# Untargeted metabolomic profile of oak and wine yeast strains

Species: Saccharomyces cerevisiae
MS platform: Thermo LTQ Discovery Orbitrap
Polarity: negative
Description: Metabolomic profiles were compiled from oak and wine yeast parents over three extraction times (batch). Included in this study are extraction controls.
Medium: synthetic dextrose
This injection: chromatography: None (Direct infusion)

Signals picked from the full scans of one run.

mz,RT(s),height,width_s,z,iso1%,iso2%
656.277,2,1.3e5,3,-,-,-
164.016,2,9.7e4,5,-,-,-
163.982,3,9.7e4,9,-,-,-
164.008,3,8.4e4,13,-,-,-
72.897,3,5.7e4,12,-,-,-
326.561,4,2.1e5,6,-,-,-
655.737,4,4.2e5,3,-,-,-
655.685,4,2.9e5,3,-,-,-
163.944,4,1.0e5,7,-,-,-
655.611,5,2.6e5,5,-,-,-
163.931,5,8.3e4,3,-,-,-
173.105,5,5.2e4,2,-,-,-
164.060,5,3.9e4,6,-,-,-
72.868,5,3.8e4,2,-,-,-
96.960,5,8.8e6,1,-,-,-
655.462,5,2.9e5,6,-,-,-
163.879,5,9.1e4,5,-,-,-
72.859,5,7.0e4,3,-,-,-
163.874,5,6.8e4,3,-,-,-
700.016,5,3.9e4,3,-,-,-
326.548,6,1.5e5,6,-,-,-
314.864,6,1.2e5,3,-,-,-
369.039,6,6.0e4,3,-,-,-
299.005,6,3.5e4,4,-,-,-
656.219,6,2.4e5,12,-,-,-
164.033,6,1.1e5,3,-,-,-
72.903,6,7.9e4,5,-,-,-
656.575,6,6.8e4,3,-,-,-
164.053,6,6.0e4,3,-,-,-
99.009,6,3.2e4,3,-,-,-
656.149,7,5.2e5,3,-,-,-
330.850,7,3.0e5,6,-,-,-
164.044,7,8.6e4,3,-,-,-
72.892,7,8.0e4,8,-,-,-
72.907,7,5.8e4,2,-,-,-
164.024,7,5.0e4,6,-,-,-
314.878,7,4.5e4,4,-,-,-
196.932,7,3.9e4,7,-,-,-
72.926,7,3.6e4,4,-,-,-
292.895,7,3.2e4,6,-,-,-
